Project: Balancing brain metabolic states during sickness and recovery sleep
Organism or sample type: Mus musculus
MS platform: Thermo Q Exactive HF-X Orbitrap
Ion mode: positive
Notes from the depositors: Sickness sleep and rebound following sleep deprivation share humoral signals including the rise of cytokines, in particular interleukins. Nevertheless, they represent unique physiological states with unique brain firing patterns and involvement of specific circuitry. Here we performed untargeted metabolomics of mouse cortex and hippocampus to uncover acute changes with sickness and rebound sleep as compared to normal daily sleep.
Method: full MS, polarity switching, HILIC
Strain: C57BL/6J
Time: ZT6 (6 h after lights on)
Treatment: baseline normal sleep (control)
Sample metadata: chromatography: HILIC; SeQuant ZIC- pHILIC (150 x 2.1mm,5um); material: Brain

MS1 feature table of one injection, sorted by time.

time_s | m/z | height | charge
1335 | 98.0713 | 1.1e6 | -
1335 | 140.0818 | 7.8e5 | -
1335 | 112.0869 | 7.0e5 | -
1335 | 137.0822 | 6.9e5 | -
1335 | 123.0665 | 6.3e5 | -
1335 | 179.0927 | 5.4e5 | -
1335 | 110.0713 | 4.8e5 | -
1335 | 122.0713 | 4.6e5 | -
1335 | 165.0771 | 3.8e5 | -
1335 | 138.0662 | 3.4e5 | -
1335 | 149.0822 | 2.9e5 | -
1335 | 152.0818 | 2.7e5 | -
1335 | 126.0662 | 2.6e5 | -
1335 | 136.0869 | 2.6e5 | -
1335 | 163.0978 | 2.4e5 | -
1335 | 154.0974 | 2.4e5 | -
1335 | 156.0768 | 2.3e5 | -
1335 | 191.0927 | 2.2e5 | -
1335 | 176.0924 | 2.2e5 | -
1335 | 202.1083 | 2.1e5 | -
1335 | 153.0771 | 1.7e5 | -
1335 | 167.0927 | 1.6e5 | -
1335 | 128.0819 | 1.5e5 | -
1335 | 168.0767 | 1.5e5 | -
1335 | 232.1184 | 1.4e5 | -
1335 | 120.0556 | 1.1e5 | -
1337 | 194.0845 | 2.0e6 | -
1340 | 85.0760 | 8.3e5 | -
1341 | 112.0869 | 7.6e5 | -
1341 | 110.0712 | 6.0e5 | -
1341 | 84.0556 | 3.9e5 | -
1341 | 97.0760 | 3.5e5 | -
1341 | 137.0821 | 3.2e5 | -
1341 | 163.0978 | 2.5e5 | -
1341 | 111.0916 | 2.3e5 | -
1343 | 194.0845 | 2.1e6 | -
1345 | 85.0760 | 6.5e5 | -
1345 | 228.2684 | 1.2e5 | -
1346 | 212.1010 | 1.4e5 | -
1351 | 212.0984 | 3.0e5 | -
1352 | 85.0760 | 5.7e5 | -
1352 | 110.0712 | 4.7e5 | -
1356 | 194.0845 | 2.4e6 | -
1360 | 135.1015 | 2.7e6 | -
1361 | 85.0759 | 5.0e5 | -
1366 | 73.0760 | 2.2e6 | -
1366 | 140.0818 | 1.9e6 | -
1366 | 112.0869 | 1.9e6 | -
1366 | 137.0821 | 1.1e6 | -
1366 | 84.0556 | 1.1e6 | -
1366 | 113.0709 | 8.3e5 | -
1366 | 110.0713 | 8.2e5 | -
1366 | 97.0760 | 8.0e5 | -
1366 | 123.0665 | 6.9e5 | -
1366 | 122.0712 | 6.7e5 | -
1366 | 151.0970 | 6.4e5 | -
1366 | 126.0661 | 5.9e5 | -
1366 | 136.0869 | 5.7e5 | -
1366 | 117.0658 | 5.5e5 | -
1366 | 128.0818 | 5.0e5 | -
1366 | 152.0818 | 5.0e5 | -
1366 | 89.0709 | 4.6e5 | -
1366 | 138.0662 | 4.3e5 | -
1366 | 102.0662 | 4.2e5 | -
1366 | 95.0603 | 4.1e5 | -
1366 | 125.0821 | 3.4e5 | -
1366 | 209.1032 | 3.2e5 | -
1366 | 87.0553 | 2.9e5 | -
1366 | 115.0865 | 2.9e5 | -
1366 | 129.0658 | 2.6e5 | -
1366 | 131.0815 | 2.6e5 | -
1366 | 184.1080 | 2.5e5 | -
1366 | 143.0815 | 2.4e5 | -
1366 | 130.0974 | 2.2e5 | -
1366 | 100.0392 | 2.1e5 | -
1366 | 176.0926 | 2.1e5 | -
1366 | 232.1185 | 2.0e5 | -
1366 | 141.0658 | 1.8e5 | -
1366 | 192.1236 | 1.8e5 | -
1366 | 75.0553 | 1.6e5 | -
1366 | 212.0891 | 1.4e5 | -
1366 | 139.0865 | 1.3e5 | -
1367 | 104.0705 | 3.0e6 | -
1368 | 194.0845 | 2.4e6 | -
1369 | 85.0760 | 4.0e5 | -
1371 | 111.0804 | 3.0e5 | -
1373 | 126.1025 | 2.9e5 | -
1374 | 104.0705 | 3.0e6 | -
1374 | 130.1590 | 1.8e6 | -
1374 | 212.0894 | 1.2e5 | -
1375 | 217.1069 | 2.0e6 | -
1379 | 132.1019 | 1.4e6 | -
1383 | 85.0760 | 1.1e6 | -
1389 | 85.0760 | 5.8e5 | -
1390 | 135.1015 | 2.9e6 | -
1395 | 130.1590 | 1.9e6 | -
1396 | 194.0845 | 2.8e6 | -
1397 | 200.2371 | 1.7e5 | -
1399 | 217.1069 | 2.0e6 | -
1399 | 98.0712 | 1.6e6 | -
